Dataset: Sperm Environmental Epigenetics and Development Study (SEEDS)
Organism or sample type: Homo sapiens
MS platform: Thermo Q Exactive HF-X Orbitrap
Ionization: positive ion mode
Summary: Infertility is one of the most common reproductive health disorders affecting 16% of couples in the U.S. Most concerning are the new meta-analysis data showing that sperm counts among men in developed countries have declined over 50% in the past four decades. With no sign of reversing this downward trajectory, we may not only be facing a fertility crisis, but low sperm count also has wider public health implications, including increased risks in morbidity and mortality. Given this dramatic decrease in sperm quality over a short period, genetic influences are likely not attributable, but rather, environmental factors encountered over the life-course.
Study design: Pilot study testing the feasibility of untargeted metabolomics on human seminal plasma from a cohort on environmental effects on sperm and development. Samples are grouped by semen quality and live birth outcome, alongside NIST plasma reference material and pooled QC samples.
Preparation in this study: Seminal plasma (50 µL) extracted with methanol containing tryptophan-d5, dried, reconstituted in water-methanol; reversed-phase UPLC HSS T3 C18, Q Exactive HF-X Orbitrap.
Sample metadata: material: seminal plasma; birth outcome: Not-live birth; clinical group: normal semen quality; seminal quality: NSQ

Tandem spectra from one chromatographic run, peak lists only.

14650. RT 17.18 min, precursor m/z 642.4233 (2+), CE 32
BEGIN PEAKS
133.0865 (1)
138.0544 (3)
160.5938 (1)
160.6232 (1)
264.2698 (2)
301.2093 (1)
302.7772 (1)
642.4215 (100)
647.6693 (1)
1261.8588 (12)
1262.8646 (6)
END PEAKS

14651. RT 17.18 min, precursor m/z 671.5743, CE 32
BEGIN PEAKS
80.9480 (7)
135.1185 (4)
161.1327 (4)
303.2300 (41)
671.5834 (100)
END PEAKS

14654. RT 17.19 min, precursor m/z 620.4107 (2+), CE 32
BEGIN PEAKS
87.4719 (1)
89.0587 (1)
139.6875 (1)
146.9361 (1)
302.7950 (1)
336.9445 (1)
354.9586 (1)
481.1116 (1)
620.4088 (100)
1217.8403 (11)
1218.8229 (6)
END PEAKS

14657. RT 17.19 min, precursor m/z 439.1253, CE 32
BEGIN PEAKS
59.8943 (9)
80.9477 (21)
90.9775 (12)
153.1112 (9)
184.0733 (21)
271.8145 (11)
315.1610 (15)
410.2834 (11)
423.2948 (13)
439.1275 (100)
END PEAKS

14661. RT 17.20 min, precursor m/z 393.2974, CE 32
BEGIN PEAKS
57.0701 (3)
80.9475 (6)
159.0134 (3)
190.7950 (3)
215.9667 (3)
266.9612 (5)
302.7672 (3)
334.7825 (4)
393.3021 (100)
END PEAKS

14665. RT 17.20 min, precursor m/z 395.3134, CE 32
BEGIN PEAKS
62.9427 (1)
80.9478 (4)
82.9444 (2)
105.0337 (3)
197.1995 (2)
269.9570 (2)
345.0061 (1)
363.2873 (10)
395.3148 (100)
END PEAKS

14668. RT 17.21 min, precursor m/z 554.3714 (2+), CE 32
BEGIN PEAKS
85.1013 (3)
105.0338 (6)
195.9574 (3)
207.9556 (3)
239.9466 (3)
248.0802 (7)
251.9463 (9)
266.0933 (3)
268.9574 (5)
269.9573 (36)
270.9584 (3)
287.9670 (4)
306.1065 (3)
395.1050 (3)
396.0996 (29)
397.0981 (4)
460.2076 (3)
522.2415 (31)
523.2393 (8)
554.3748 (100)
1085.7593 (17)
1086.7451 (11)
END PEAKS

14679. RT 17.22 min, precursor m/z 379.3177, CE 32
BEGIN PEAKS
57.0507 (9)
80.9480 (21)
82.9453 (10)
184.0710 (12)
222.9913 (11)
302.7881 (9)
333.1758 (15)
347.1743 (23)
350.9107 (10)
351.0386 (10)
379.3203 (100)
END PEAKS

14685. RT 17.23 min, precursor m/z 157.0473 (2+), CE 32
BEGIN PEAKS
74.9374 (4)
88.9529 (7)
92.9033 (39)
92.9470 (5)
93.9016 (19)
97.0630 (2)
104.9480 (29)
106.9634 (12)
108.9414 (11)
110.9138 (5)
110.9566 (14)
115.0146 (15)
120.9413 (6)
122.9138 (17)
122.9570 (4)
124.9297 (100)
124.9725 (4)
125.9281 (21)
127.0355 (4)
142.9401 (22)
143.9392 (10)
302.7954 (2)
END PEAKS

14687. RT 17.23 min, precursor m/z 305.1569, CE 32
BEGIN PEAKS
51.9403 (5)
67.9351 (8)
84.9379 (3)
102.9478 (2)
200.8577 (2)
201.8649 (9)
202.8734 (23)
203.8797 (7)
216.8886 (4)
217.8598 (2)
218.8682 (28)
219.8753 (10)
220.8841 (35)
221.8846 (4)
230.8644 (3)
232.8841 (2)
234.8999 (6)
242.9039 (5)
276.8546 (2)
277.8509 (3)
290.9634 (10)
305.1580 (100)
END PEAKS

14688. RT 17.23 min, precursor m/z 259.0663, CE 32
BEGIN PEAKS
51.9401 (3)
58.0657 (2)
67.9349 (4)
80.9473 (4)
82.9445 (3)
167.0193 (10)
170.1172 (4)
183.0156 (5)
185.0295 (29)
185.0628 (3)
197.0293 (12)
201.0251 (8)
201.8656 (8)
203.8802 (3)
213.0283 (5)
215.0403 (96)
218.8679 (13)
219.8758 (14)
220.8814 (4)
227.0483 (9)
231.0390 (6)
245.0510 (100)
END PEAKS

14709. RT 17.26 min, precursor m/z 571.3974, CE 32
BEGIN PEAKS
80.9481 (1)
90.9770 (2)
571.3963 (100)
END PEAKS

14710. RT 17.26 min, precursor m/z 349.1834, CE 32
BEGIN PEAKS
64.9773 (1)
80.9476 (2)
95.8841 (1)
139.0139 (2)
174.0260 (1)
200.8791 (3)
216.8726 (2)
218.8872 (2)
272.9813 (6)
302.9456 (4)
320.9629 (5)
349.1825 (100)
END PEAKS

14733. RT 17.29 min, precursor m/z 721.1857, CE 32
BEGIN PEAKS
184.0746 (98)
721.1775 (100)
END PEAKS

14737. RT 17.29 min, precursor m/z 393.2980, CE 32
BEGIN PEAKS
68.9076 (3)
80.9474 (7)
98.1169 (4)
135.9244 (4)
266.9690 (5)
393.3036 (100)
END PEAKS

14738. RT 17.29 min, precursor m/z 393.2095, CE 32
BEGIN PEAKS
80.9480 (4)
149.0608 (3)
248.9517 (2)
266.9620 (3)
267.9810 (1)
268.0815 (2)
393.2076 (100)
END PEAKS

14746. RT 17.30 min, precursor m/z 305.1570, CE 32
BEGIN PEAKS
51.9402 (6)
67.9351 (8)
84.9376 (3)
102.9478 (2)
184.8627 (2)
201.8660 (11)
202.8733 (26)
203.8802 (8)
216.8897 (5)
217.8604 (3)
218.8683 (32)
219.8759 (12)
220.8840 (40)
221.8846 (4)
230.8664 (3)
232.8824 (2)
234.8999 (6)
242.9053 (6)
276.8521 (2)
277.8502 (3)
290.9634 (12)
305.1582 (100)
END PEAKS

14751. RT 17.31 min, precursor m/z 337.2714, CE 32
BEGIN PEAKS
67.9354 (16)
80.9480 (12)
201.8653 (26)
202.8733 (79)
203.8790 (18)
208.8835 (12)
216.8872 (17)
218.8671 (100)
219.8728 (26)
220.8838 (81)
221.8871 (9)
230.8688 (13)
234.9003 (19)
242.9043 (22)
258.8638 (19)
272.9519 (15)
290.9655 (68)
291.9667 (10)
308.9046 (14)
308.9782 (73)
309.9783 (12)
320.9604 (11)
END PEAKS

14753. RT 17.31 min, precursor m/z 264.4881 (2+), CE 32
BEGIN PEAKS
57.9350 (18)
72.9370 (15)
74.9374 (26)
80.9478 (22)
135.9708 (9)
146.9742 (20)
203.8801 (10)
206.8683 (19)
208.8833 (19)
209.8788 (18)
210.8797 (23)
220.4447 (27)
224.8786 (12)
227.4523 (100)
227.9518 (44)
234.4598 (56)
234.9607 (12)
236.4571 (56)
236.9596 (15)
243.4665 (24)
249.8716 (10)
289.9177 (18)
END PEAKS

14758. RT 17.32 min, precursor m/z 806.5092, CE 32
BEGIN PEAKS
81.0362 (6)
152.0073 (68)
184.0734 (31)
203.1408 (12)
219.1737 (100)
241.1565 (34)
290.6822 (8)
302.7808 (14)
370.1734 (59)
588.3407 (15)
806.5056 (95)
END PEAKS

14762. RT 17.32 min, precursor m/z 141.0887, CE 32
BEGIN PEAKS
52.0228 (3)
79.0136 (6)
80.9452 (9)
95.0087 (18)
97.9333 (3)
98.9404 (4)
109.0239 (6)
110.9406 (6)
112.9560 (4)
113.0190 (67)
114.0922 (7)
116.9662 (10)
123.0813 (3)
127.0152 (24)
127.0348 (100)
130.9821 (6)
131.9529 (4)
END PEAKS

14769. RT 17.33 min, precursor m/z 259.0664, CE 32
BEGIN PEAKS
51.9400 (2)
67.9349 (5)
80.9476 (5)
82.9448 (4)
102.9483 (2)
144.9597 (2)
167.0195 (11)
170.1181 (3)
183.0147 (6)
185.0300 (32)
197.0298 (15)
201.0237 (9)
201.8651 (9)
212.9723 (2)
213.0244 (4)
215.0401 (100)
218.8679 (14)
219.8763 (16)
220.8827 (4)
227.0494 (10)
231.0335 (3)
245.0511 (99)
END PEAKS

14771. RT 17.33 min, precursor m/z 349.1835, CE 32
BEGIN PEAKS
64.9770 (1)
80.9479 (1)
82.9447 (1)
139.0160 (2)
200.8779 (3)
215.0216 (1)
216.8737 (3)
218.8906 (3)
260.9050 (1)
272.9815 (7)
302.9464 (4)
311.8800 (1)
320.9590 (5)
349.1830 (100)
END PEAKS

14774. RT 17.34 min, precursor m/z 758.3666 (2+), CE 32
BEGIN PEAKS
124.9998 (7)
184.0734 (100)
290.8020 (6)
405.8715 (8)
435.9194 (6)
437.9073 (7)
439.9114 (22)
440.9176 (7)
453.9190 (7)
584.9023 (7)
595.8880 (8)
596.8987 (26)
598.8912 (61)
599.8979 (33)
612.8923 (8)
613.8944 (12)
622.7936 (6)
743.8531 (7)
755.8566 (8)
916.8594 (6)
917.8457 (10)
918.8389 (7)
END PEAKS

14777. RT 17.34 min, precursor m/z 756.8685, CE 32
BEGIN PEAKS
70.7623 (40)
225.7018 (42)
240.1841 (44)
302.7714 (100)
END PEAKS

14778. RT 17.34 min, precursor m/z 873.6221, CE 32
BEGIN PEAKS
80.9479 (6)
95.0855 (4)
220.9082 (4)
420.9244 (3)
441.2986 (88)
455.3131 (100)
779.7680 (4)
873.6212 (35)
END PEAKS

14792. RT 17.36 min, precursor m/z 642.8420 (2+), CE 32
BEGIN PEAKS
126.0551 (36)
138.0551 (33)
144.0658 (28)
168.0658 (13)
186.0763 (42)
200.9882 (9)
204.0868 (57)
252.2693 (8)
261.0045 (13)
264.2686 (100)
265.2715 (16)
279.0030 (26)
279.9994 (28)
282.2800 (9)
321.0238 (12)
333.0262 (17)
381.0324 (10)
382.0318 (10)
520.5085 (17)
844.6115 (9)
918.5512 (10)
919.5482 (12)
END PEAKS

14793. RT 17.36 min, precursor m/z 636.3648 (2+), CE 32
BEGIN PEAKS
138.8482 (3)
138.9603 (1)
226.0684 (4)
347.0959 (3)
365.1062 (3)
388.1194 (6)
406.1342 (2)
550.1683 (2)
636.3638 (100)
722.5526 (9)
723.5643 (2)
884.6090 (28)
885.6094 (11)
1046.6604 (3)
1047.6591 (2)
1249.7273 (65)
1250.7316 (35)
END PEAKS

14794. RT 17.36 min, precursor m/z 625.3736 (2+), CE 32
BEGIN PEAKS
126.0555 (6)
138.0552 (7)
144.0656 (6)
186.0761 (7)
204.0868 (10)
226.0686 (8)
252.2691 (4)
264.2684 (100)
265.2729 (12)
282.2797 (6)
347.0948 (8)
365.1040 (6)
388.1196 (16)
616.3708 (14)
616.8676 (10)
712.2264 (31)
713.2330 (5)
730.2393 (41)
731.2354 (7)
884.6100 (11)
885.5930 (4)
1046.6820 (5)
END PEAKS

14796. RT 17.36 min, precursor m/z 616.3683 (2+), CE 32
BEGIN PEAKS
138.0553 (2)
186.0766 (3)
204.0871 (3)
226.0687 (8)
252.2687 (3)
256.2623 (2)
264.2684 (100)
265.2714 (13)
282.2787 (6)
347.0932 (7)
365.1045 (4)
388.1211 (16)
497.2505 (3)
502.5006 (4)
550.1747 (3)
616.3649 (18)
712.2272 (29)
713.2324 (5)
730.2382 (43)
731.2379 (8)
866.5867 (2)
1028.6461 (3)
END PEAKS

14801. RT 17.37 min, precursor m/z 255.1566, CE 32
BEGIN PEAKS
59.9314 (12)
71.0611 (13)
75.9361 (16)
76.9329 (42)
80.9480 (62)
84.9592 (21)
87.0805 (100)
90.9765 (14)
98.9845 (30)
103.1435 (14)
186.9319 (18)
196.9569 (40)
200.8943 (19)
212.8796 (71)
216.8917 (30)
217.8905 (16)
223.0942 (32)
227.0273 (20)
230.8911 (19)
241.0384 (38)
241.9919 (13)
END PEAKS

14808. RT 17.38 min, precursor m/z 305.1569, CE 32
BEGIN PEAKS
51.9403 (5)
67.9351 (10)
84.9378 (3)
102.9478 (2)
184.8631 (2)
200.8568 (2)
201.8656 (11)
202.8733 (26)
203.8800 (8)
216.8900 (4)
217.8563 (3)
218.8681 (30)
219.8748 (10)
220.8839 (38)
221.8831 (4)
230.8662 (3)
232.8817 (2)
234.8992 (7)
242.9049 (6)
277.8507 (2)
290.9632 (11)
305.1581 (100)
END PEAKS

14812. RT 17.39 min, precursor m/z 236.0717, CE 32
BEGIN PEAKS
51.9403 (18)
80.9480 (18)
82.9447 (11)
83.9297 (17)
86.0964 (11)
101.9405 (11)
106.9638 (16)
107.9617 (100)
108.9592 (24)
119.9506 (13)
125.9708 (35)
127.9677 (17)
130.9438 (18)
147.9897 (11)
174.0065 (94)
175.9968 (19)
176.0220 (46)
189.9575 (15)
193.9977 (12)
207.9674 (20)
208.0481 (12)
221.9537 (13)
END PEAKS

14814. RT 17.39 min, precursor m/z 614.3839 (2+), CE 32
BEGIN PEAKS
96.0438 (4)
97.0283 (6)
125.3933 (3)
126.0547 (27)
126.8671 (4)
138.0549 (58)
144.0659 (14)
168.0655 (17)
186.0764 (17)
199.0221 (36)
204.0865 (28)
252.2680 (10)
264.2682 (100)
265.2718 (14)
282.2805 (5)
502.4862 (4)
520.5061 (16)
521.5165 (6)
555.3658 (5)
844.6074 (10)
874.0118 (4)
960.4438 (4)
END PEAKS

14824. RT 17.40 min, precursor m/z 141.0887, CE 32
BEGIN PEAKS
64.9356 (4)
79.0137 (6)
80.9451 (9)
95.0087 (22)
97.9327 (4)
98.9412 (3)
109.0047 (3)
110.9412 (6)
112.9560 (5)
113.0188 (59)
114.0917 (5)
116.9668 (5)
125.0386 (4)
127.0152 (24)
127.0348 (100)
130.9821 (8)
END PEAKS

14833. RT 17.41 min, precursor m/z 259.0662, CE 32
BEGIN PEAKS
51.9404 (3)
67.9353 (4)
80.9482 (4)
82.9451 (5)
167.0198 (13)
170.1185 (4)
183.0163 (6)
185.0291 (26)
197.0297 (15)
201.0255 (6)
201.8669 (8)
203.1102 (3)
203.8789 (3)
213.0282 (5)
215.0401 (97)
217.8631 (3)
218.8673 (16)
219.8763 (15)
220.8820 (4)
227.0475 (10)
231.0380 (7)
245.0507 (100)
END PEAKS

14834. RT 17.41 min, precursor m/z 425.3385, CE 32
BEGIN PEAKS
64.9776 (2)
80.9480 (6)
82.9450 (4)
90.9766 (3)
272.1837 (2)
281.1362 (6)
365.1960 (24)
403.1841 (2)
425.3400 (100)
END PEAKS

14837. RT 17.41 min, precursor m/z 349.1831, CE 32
BEGIN PEAKS
64.9773 (1)
80.9478 (1)
82.9440 (1)
139.0153 (2)
174.1414 (1)
196.9739 (1)
200.8786 (3)
216.8731 (3)
218.8884 (3)
272.9820 (8)
302.9460 (3)
320.9605 (4)
349.1831 (100)
END PEAKS

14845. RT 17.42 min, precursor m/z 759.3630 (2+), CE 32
BEGIN PEAKS
184.0734 (70)
291.8078 (8)
295.8000 (5)
302.7974 (12)
307.8014 (6)
331.8032 (7)
397.9100 (6)
405.8778 (11)
435.9221 (11)
437.9259 (6)
439.9169 (35)
440.9146 (8)
453.9242 (10)
584.8974 (7)
596.8904 (20)
597.8958 (6)
598.8910 (100)
599.8961 (30)
612.8854 (7)
756.8682 (7)
920.8270 (7)
921.8431 (5)
END PEAKS

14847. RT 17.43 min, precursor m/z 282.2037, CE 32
BEGIN PEAKS
51.9402 (26)
59.9304 (31)
64.9774 (32)
80.9478 (31)
82.9451 (32)
115.0761 (19)
134.0970 (20)
153.9818 (30)
179.9297 (18)
181.9251 (22)
193.8734 (26)
195.8755 (26)
209.8813 (19)
211.8776 (57)
213.8866 (26)
229.8920 (35)
239.8786 (24)
250.1800 (100)
253.9029 (18)
257.8911 (18)
267.8708 (59)
267.9605 (81)
END PEAKS

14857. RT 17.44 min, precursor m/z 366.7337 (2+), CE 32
BEGIN PEAKS
86.0963 (18)
138.0552 (11)
184.0735 (100)
203.8733 (11)
218.8677 (11)
219.8668 (24)
220.8705 (8)
221.8833 (8)
259.0014 (13)
293.1525 (8)
294.1532 (7)
319.9200 (12)
320.9238 (7)
337.9330 (56)
338.9348 (25)
356.7255 (8)
357.2304 (17)
357.7306 (27)
358.2277 (11)
366.7324 (9)
373.7418 (7)
468.2261 (10)
END PEAKS

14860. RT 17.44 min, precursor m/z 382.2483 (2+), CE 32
BEGIN PEAKS
57.0702 (4)
86.0964 (13)
93.0700 (4)
104.1070 (4)
125.0001 (6)
184.0735 (100)
256.0025 (4)
258.0055 (3)
259.0023 (9)
264.2679 (4)
279.1360 (4)
286.1448 (4)
293.1514 (19)
293.6528 (5)
294.1597 (9)
300.1602 (6)
356.7271 (17)
357.2302 (26)
357.7294 (43)
366.7344 (9)
373.7416 (8)
468.2157 (6)
END PEAKS

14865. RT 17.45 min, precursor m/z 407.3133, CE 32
BEGIN PEAKS
110.8414 (88)
202.8744 (100)
END PEAKS

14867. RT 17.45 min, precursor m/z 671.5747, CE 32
BEGIN PEAKS
58.0435 (8)
96.9309 (8)
217.2597 (10)
303.2302 (41)
671.5833 (100)
END PEAKS

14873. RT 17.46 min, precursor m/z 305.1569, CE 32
BEGIN PEAKS
51.9403 (6)
67.9351 (9)
84.9380 (3)
184.8635 (2)
201.8660 (12)
202.8731 (27)
203.8799 (8)
216.8895 (5)
217.8565 (3)
218.8682 (33)
219.8746 (11)
220.8839 (46)
221.8848 (4)
230.8665 (3)
232.8826 (2)
234.8991 (8)
236.8788 (2)
242.9046 (6)
272.9526 (2)
277.8527 (2)
290.9619 (13)
305.1578 (100)
END PEAKS

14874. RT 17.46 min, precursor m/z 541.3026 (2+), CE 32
BEGIN PEAKS
85.0285 (12)
91.0390 (10)
97.0285 (11)
200.9692 (8)
236.9913 (10)
237.9884 (8)
252.2681 (6)
264.2686 (100)
265.2716 (15)
279.0014 (11)
279.9988 (10)
282.2785 (7)
369.7443 (11)
370.2437 (12)
381.0327 (10)
382.0298 (12)
399.2157 (6)
450.7695 (12)
451.2692 (7)
502.4983 (6)
520.5092 (14)
682.5652 (9)
END PEAKS

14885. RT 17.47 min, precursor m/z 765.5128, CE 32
BEGIN PEAKS
86.0963 (42)
146.9816 (26)
264.2675 (17)
273.9674 (15)
297.1212 (12)
302.8262 (12)
514.4611 (100)
638.4479 (43)
697.5333 (60)
END PEAKS

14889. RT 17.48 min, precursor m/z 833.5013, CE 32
BEGIN PEAKS
80.9484 (34)
146.9842 (30)
182.0567 (24)
184.0756 (67)
514.4592 (100)
638.4532 (94)
697.5225 (54)
END PEAKS

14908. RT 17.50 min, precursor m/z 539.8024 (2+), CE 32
BEGIN PEAKS
80.9477 (96)
89.3479 (48)
264.2669 (100)
428.7902 (43)
522.5220 (90)
593.7442 (49)
END PEAKS

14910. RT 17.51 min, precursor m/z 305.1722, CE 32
BEGIN PEAKS
51.9403 (14)
67.9350 (22)
84.9377 (6)
200.8596 (4)
201.8661 (25)
202.8734 (61)
203.8793 (21)
216.8890 (13)
217.8569 (6)
218.8680 (76)
219.8752 (27)
220.8839 (100)
221.8835 (10)
230.8658 (8)
232.8825 (5)
234.8996 (15)
242.9055 (15)
272.9468 (6)
276.8542 (4)
277.8519 (8)
290.9628 (27)
291.9624 (5)
END PEAKS

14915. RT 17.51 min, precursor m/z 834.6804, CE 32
BEGIN PEAKS
184.0744 (1)
302.7952 (1)
747.4980 (1)
834.6806 (100)
END PEAKS

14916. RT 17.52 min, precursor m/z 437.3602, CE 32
BEGIN PEAKS
61.9608 (1)
70.0255 (1)
80.9472 (1)
184.0729 (1)
206.0375 (1)
220.8784 (1)
338.3293 (1)
365.1586 (1)
437.3586 (100)
END PEAKS

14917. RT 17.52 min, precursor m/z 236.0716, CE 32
BEGIN PEAKS
51.9404 (11)
80.9481 (20)
82.9451 (10)
83.9303 (24)
101.9398 (10)
104.9480 (10)
105.0334 (10)
106.9442 (11)
106.9634 (14)
107.9617 (100)
108.9592 (20)
121.9770 (11)
125.9722 (40)
127.9680 (18)
130.9438 (18)
174.0065 (78)
175.9944 (11)
176.0223 (36)
189.9570 (14)
190.0374 (11)
207.9687 (16)
221.9532 (12)
END PEAKS

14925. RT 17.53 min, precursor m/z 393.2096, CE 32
BEGIN PEAKS
80.9478 (3)
90.9774 (2)
149.0600 (2)
150.0265 (1)
229.9342 (1)
266.9796 (2)
349.4102 (2)
353.1773 (2)
379.3085 (2)
391.2342 (8)
393.2101 (100)
END PEAKS

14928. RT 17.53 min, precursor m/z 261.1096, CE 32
BEGIN PEAKS
51.9402 (19)
67.9351 (38)
84.9375 (17)
133.9763 (20)
202.8692 (44)
217.0395 (40)
218.8677 (28)
219.8756 (29)
220.8783 (100)
247.0530 (44)
END PEAKS

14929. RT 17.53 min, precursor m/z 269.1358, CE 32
BEGIN PEAKS
76.9330 (9)
80.9480 (10)
93.9361 (9)
94.9439 (5)
106.9437 (42)
108.9593 (100)
118.9437 (8)
120.9591 (17)
122.9751 (13)
126.9701 (7)
198.8848 (12)
199.8900 (13)
200.8963 (33)
214.9127 (15)
216.8922 (20)
217.8981 (6)
222.9524 (63)
236.9678 (14)
240.9628 (53)
241.0137 (6)
254.9785 (15)
269.1343 (32)
END PEAKS

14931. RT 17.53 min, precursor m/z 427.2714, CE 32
BEGIN PEAKS
80.9486 (19)
90.9768 (8)
131.0006 (10)
170.9963 (13)
174.9904 (17)
181.0538 (15)
185.0112 (39)
189.0067 (34)
199.0265 (16)
203.0203 (18)
213.0447 (9)
225.0425 (9)
283.1209 (11)
391.2176 (13)
393.2281 (21)
395.2463 (61)
427.2703 (100)
END PEAKS

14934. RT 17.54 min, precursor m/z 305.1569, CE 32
BEGIN PEAKS
51.9403 (7)
67.9350 (11)
84.9374 (3)
102.9473 (3)
184.8634 (2)
201.8657 (13)
202.8735 (28)
203.8791 (9)
216.8903 (5)
217.8595 (3)
218.8681 (33)
219.8746 (13)
220.8839 (45)
221.8845 (5)
230.8664 (4)
232.8831 (3)
234.8991 (8)
242.9051 (6)
277.8514 (3)
290.9620 (13)
291.9638 (2)
305.1578 (100)
END PEAKS

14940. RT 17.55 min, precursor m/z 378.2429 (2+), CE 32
BEGIN PEAKS
55.0546 (3)
81.0703 (3)
86.0962 (8)
95.0855 (3)
104.1071 (3)
184.0734 (32)
196.9293 (3)
237.9929 (4)
250.1192 (4)
250.6164 (6)
255.0076 (3)
256.0032 (28)
262.2525 (15)
263.2556 (3)
349.4073 (7)
349.9126 (5)
350.1658 (4)
368.7409 (13)
369.2376 (100)
369.7394 (34)
378.2414 (5)
434.1749 (3)
END PEAKS

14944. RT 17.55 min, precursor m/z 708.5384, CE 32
BEGIN PEAKS
113.9441 (2)
184.0740 (3)
227.2045 (2)
708.5372 (100)
END PEAKS
